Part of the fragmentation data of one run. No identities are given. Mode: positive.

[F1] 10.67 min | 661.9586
strong (>30%): 659.473 133.087 177.113
medium (5-30%): 144.078 188.106 377.218 166.090 333.185 421.239 221.141 375.193 529.376 210.119 660.413

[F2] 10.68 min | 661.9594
strong (>30%): 659.471 177.113 133.086 166.091 144.078
medium (5-30%): 188.104 210.116 421.239 221.140 232.128 377.215 391.192 333.190 375.200

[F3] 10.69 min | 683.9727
strong (>30%): 133.084 283.264 144.077 166.092 377.216 642.421 297.239 683.975 177.113 681.552 325.272 188.102 311.294 284.267

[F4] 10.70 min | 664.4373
strong (>30%): 664.436
weak (<5%): 311.293 144.077 166.091 133.086 177.114 377.214 188.104 421.245 333.188 661.470 662.466 210.117 334.188

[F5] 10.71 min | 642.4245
strong (>30%): 642.424
weak (<5%): 133.088 144.077 166.090 421.241 188.100 177.114 377.213 221.139 543.390 375.194 333.189 419.225 529.353

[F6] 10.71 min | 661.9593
strong (>30%): 659.471 144.077 177.113 133.088
medium (5-30%): 166.089 333.186 377.216 421.240 311.296 188.108 657.364 289.160 232.128 419.223

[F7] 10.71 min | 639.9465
strong (>30%): 177.113 133.086 144.076 166.092 221.138 377.214 421.242
medium (5-30%): 333.189 463.255 210.116 613.336 188.103 309.280 265.162

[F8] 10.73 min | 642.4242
strong (>30%): 642.424
weak (<5%): 144.077 177.112 166.090 377.219 333.188 289.162 133.088 421.244 221.138 485.347 117.092 427.302 419.225

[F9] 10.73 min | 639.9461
strong (>30%): 144.077 177.113 133.088 166.091 377.217 421.236
medium (5-30%): 188.106 613.343 333.189 307.264 419.220 253.214 513.390 525.287

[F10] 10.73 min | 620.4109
strong (>30%): 620.409
weak (<5%): 144.078 177.113 333.194 133.086 283.263 613.342 166.092 377.219 618.460 443.300 243.124 255.230 617.448

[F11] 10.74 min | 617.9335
strong (>30%): 615.445 133.086
medium (5-30%): 144.077 166.091 177.113 377.211 333.184 210.115 221.138 485.350 616.366 421.240 188.102 283.264

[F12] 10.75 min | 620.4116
strong (>30%): 620.411
weak (<5%): 133.087 177.112 166.090 144.076 188.105 283.265 333.188 377.213 221.137 375.203 613.342 421.237 501.342

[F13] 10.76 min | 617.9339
strong (>30%): 615.442 177.113 144.078 133.086 166.090 377.216 613.334 188.104 283.266 333.192
medium (5-30%): 221.139 419.224 421.242 557.407

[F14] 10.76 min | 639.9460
strong (>30%): 144.078 177.114 255.234 333.186 309.278 133.086 188.100 310.281 307.268

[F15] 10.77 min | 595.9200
strong (>30%): 133.087 144.077 177.112 166.090 377.212 255.233 419.224 188.103 269.246
medium (5-30%): 421.239 594.377 210.120

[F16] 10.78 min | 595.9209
strong (>30%): 144.078 177.111 133.086 188.106 377.212 166.091 221.142 569.316 269.249 210.118 134.088 333.185
medium (5-30%): 375.200 255.233

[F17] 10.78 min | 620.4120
strong (>30%): 620.411
weak (<5%): 144.078 177.114 255.235 283.258 419.223 166.091 284.264

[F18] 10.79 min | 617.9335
strong (>30%): 283.263 177.113 333.185 166.092 615.434 133.086 421.236 377.212

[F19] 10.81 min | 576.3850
strong (>30%): 576.385
weak (<5%): 177.114 144.078 133.086 333.187 569.314 188.106 421.239 570.325 397.332 441.315 117.091 377.212 166.092

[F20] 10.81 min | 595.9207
strong (>30%): 166.089 133.087 177.114 221.137 255.235 569.318 333.187 155.100 377.218 144.076 421.244 419.222 269.248 463.243

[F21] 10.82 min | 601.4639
strong (>30%): 601.463 598.899 598.395 599.401
medium (5-30%): 599.902 269.249 255.233
weak (<5%): 256.234

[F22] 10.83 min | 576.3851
strong (>30%): 576.385
weak (<5%): 177.111 133.086 166.090 144.077 377.213 178.114 221.143 333.191 569.313 570.327 199.098 525.283 188.100

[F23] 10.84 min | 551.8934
strong (>30%): 133.086 166.090 177.112 144.076 377.214 421.241 431.268 525.289
medium (5-30%): 188.104 122.065 481.258

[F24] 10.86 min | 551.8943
strong (>30%): 133.087 166.091 144.079 221.137 377.215 177.114 525.292 188.104 333.189
medium (5-30%): 421.240 419.229 443.298 499.361 469.348

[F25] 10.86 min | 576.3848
strong (>30%): 576.383
weak (<5%): 575.392

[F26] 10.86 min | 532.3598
strong (>30%): 532.358
medium (5-30%): 144.078
weak (<5%): 133.084 177.112 525.290 463.253

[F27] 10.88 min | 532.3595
strong (>30%): 532.359
weak (<5%): 177.112 144.078 133.086 166.090 525.284 481.274 375.200 221.144 463.248 513.375 527.378 333.189 507.276

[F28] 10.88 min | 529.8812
strong (>30%): 144.078 166.094 133.086 177.112 525.290 333.189 481.257 221.140
medium (5-30%): 227.129 419.219 437.228 377.217 188.104

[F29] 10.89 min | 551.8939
strong (>30%): 177.114 549.389 133.089 333.186 377.213

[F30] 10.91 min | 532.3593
strong (>30%): 532.359
weak (<5%): 144.077 377.219 177.112 133.086 525.283 166.093 333.189 331.166 499.360 395.218

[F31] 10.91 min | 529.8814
strong (>30%): 177.113 144.076 133.088 227.128 377.214 341.307 527.394 525.291 166.092 333.183 245.138 265.165
medium (5-30%): 189.110

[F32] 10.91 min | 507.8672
strong (>30%): 144.077 133.086 377.218 177.112 333.191 166.089 481.264
medium (5-30%): 437.238 375.197 413.282 421.239

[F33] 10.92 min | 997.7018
strong (>30%): 997.701
weak (<5%): 133.086

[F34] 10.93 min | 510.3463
strong (>30%): 510.345
weak (<5%): 481.263 177.112 133.089 144.076 377.213 166.090 171.105 419.226

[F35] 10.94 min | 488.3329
strong (>30%): 488.331
medium (5-30%): 481.260 133.088 177.114

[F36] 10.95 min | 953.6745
strong (>30%): 953.675

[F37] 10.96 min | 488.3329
strong (>30%): 488.333
weak (<5%): 144.080 133.089 437.230

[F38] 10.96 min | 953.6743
strong (>30%): 953.675
weak (<5%): 177.114

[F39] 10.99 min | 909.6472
strong (>30%): 909.649

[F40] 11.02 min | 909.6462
strong (>30%): 909.647

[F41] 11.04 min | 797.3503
strong (>30%): 797.349 193.050
medium (5-30%): 685.225 194.053 537.210 149.023 493.183
weak (<5%): 237.078 686.230

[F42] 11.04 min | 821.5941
strong (>30%): 821.595
weak (<5%): 177.112

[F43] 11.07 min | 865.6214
strong (>30%): 865.620

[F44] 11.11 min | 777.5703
strong (>30%): 777.569
weak (<5%): 184.075 177.110

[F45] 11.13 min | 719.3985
strong (>30%): 719.398
medium (5-30%): 283.262
weak (<5%): 269.249 599.446 717.500

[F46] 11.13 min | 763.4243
strong (>30%): 763.424
medium (5-30%): 761.574 184.075
weak (<5%): 283.262 269.249

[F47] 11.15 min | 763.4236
strong (>30%): 763.424
medium (5-30%): 184.074 761.569
weak (<5%): 283.269

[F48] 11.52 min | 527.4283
strong (>30%): 527.428
weak (<5%): 525.413

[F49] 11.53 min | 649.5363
strong (>30%): 649.537
medium (5-30%): 283.261 309.280 269.248 281.250 255.233 295.263 256.236
weak (<5%): 297.281 647.461

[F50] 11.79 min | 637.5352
strong (>30%): 283.264
medium (5-30%): 637.536 284.266 311.295
weak (<5%): 255.233

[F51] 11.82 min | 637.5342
strong (>30%): 283.264
medium (5-30%): 637.536 311.295 284.265 255.231
weak (<5%): 309.277 215.130

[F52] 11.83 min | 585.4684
strong (>30%): 585.469
medium (5-30%): 583.452

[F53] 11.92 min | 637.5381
strong (>30%): 283.264 637.535
medium (5-30%): 284.264 309.278 311.294 255.230 635.451

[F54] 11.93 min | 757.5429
strong (>30%): 757.544
weak (<5%): 755.503 227.201 755.840 228.204

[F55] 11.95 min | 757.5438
strong (>30%): 757.543
medium (5-30%): 755.839 755.504
weak (<5%): 227.202

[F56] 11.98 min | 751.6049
strong (>30%): 751.604
medium (5-30%): 749.509 310.287
weak (<5%): 130.100

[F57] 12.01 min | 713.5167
strong (>30%): 713.517

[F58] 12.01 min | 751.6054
strong (>30%): 751.604
weak (<5%): 749.516

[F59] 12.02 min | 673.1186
strong (>30%): 673.120 283.264 670.497
medium (5-30%): 671.499 669.484 255.233 670.948

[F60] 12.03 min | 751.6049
strong (>30%): 751.603
weak (<5%): 309.278

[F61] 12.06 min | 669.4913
strong (>30%): 669.491
medium (5-30%): 283.264 309.279 666.601 310.282 284.266 667.606
weak (<5%): 311.292 285.270 667.517

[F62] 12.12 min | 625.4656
strong (>30%): 625.463
weak (<5%): 623.496

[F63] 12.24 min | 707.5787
strong (>30%): 707.579
weak (<5%): 310.283

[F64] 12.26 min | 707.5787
strong (>30%): 707.579
medium (5-30%): 705.480
weak (<5%): 705.526 309.279

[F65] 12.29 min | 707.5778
strong (>30%): 707.577
medium (5-30%): 309.277
weak (<5%): 705.481

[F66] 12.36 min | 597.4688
strong (>30%): 597.467
medium (5-30%): 594.514 595.498
weak (<5%): 594.935 595.452

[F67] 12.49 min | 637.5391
strong (>30%): 637.539
weak (<5%): 283.265 635.521

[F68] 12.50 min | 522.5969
strong (>30%): 522.597
medium (5-30%): 520.584

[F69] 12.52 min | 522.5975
strong (>30%): 522.598
medium (5-30%): 520.581

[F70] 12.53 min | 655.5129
strong (>30%): 655.512
medium (5-30%): 283.265 309.279 297.281 255.235 284.267

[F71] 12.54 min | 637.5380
strong (>30%): 637.538

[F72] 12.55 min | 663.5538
strong (>30%): 663.554
weak (<5%): 311.293 661.443 642.607 661.497

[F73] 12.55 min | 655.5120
strong (>30%): 655.511
medium (5-30%): 309.280 283.264

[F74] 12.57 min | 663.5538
strong (>30%): 663.553
weak (<5%): 663.462 662.562 662.458 662.949

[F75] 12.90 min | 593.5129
strong (>30%): 593.511
weak (<5%): 591.583

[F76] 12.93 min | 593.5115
strong (>30%): 593.511
weak (<5%): 591.576

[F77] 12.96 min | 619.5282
strong (>30%): 619.528
weak (<5%): 227.203 199.168 255.234

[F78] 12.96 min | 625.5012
strong (>30%): 625.501
medium (5-30%): 283.259
weak (<5%): 622.516

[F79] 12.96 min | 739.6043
strong (>30%): 739.606
medium (5-30%): 738.548 739.063

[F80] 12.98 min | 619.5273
strong (>30%): 619.526
weak (<5%): 255.232 227.199

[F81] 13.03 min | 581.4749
strong (>30%): 581.476
medium (5-30%): 581.412

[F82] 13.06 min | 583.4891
strong (>30%): 583.490 581.476
medium (5-30%): 581.918

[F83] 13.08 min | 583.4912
strong (>30%): 583.490 581.474
weak (<5%): 311.293

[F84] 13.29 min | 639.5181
strong (>30%): 639.518
medium (5-30%): 311.295 283.263
weak (<5%): 312.299 284.267

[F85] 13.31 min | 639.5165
strong (>30%): 639.518
medium (5-30%): 283.264 311.293 284.265 312.297 637.502

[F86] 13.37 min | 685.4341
strong (>30%): 685.435
weak (<5%): 683.529

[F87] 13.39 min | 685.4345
strong (>30%): 685.436

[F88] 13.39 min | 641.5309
strong (>30%): 641.531 639.515
medium (5-30%): 311.297 639.607
weak (<5%): 283.268

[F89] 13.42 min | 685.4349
strong (>30%): 685.436
medium (5-30%): 683.493

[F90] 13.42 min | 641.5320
strong (>30%): 641.533
medium (5-30%): 639.517 311.294 283.265
weak (<5%): 639.605 312.293

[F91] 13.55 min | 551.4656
strong (>30%): 551.466
medium (5-30%): 549.614

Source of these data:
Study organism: Homo sapiens
MS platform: maXis
Preparation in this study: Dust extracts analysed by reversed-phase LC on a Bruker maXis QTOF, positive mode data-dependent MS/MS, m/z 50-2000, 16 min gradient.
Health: asthma
Material: child mattress dust
Data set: Mattress Dust
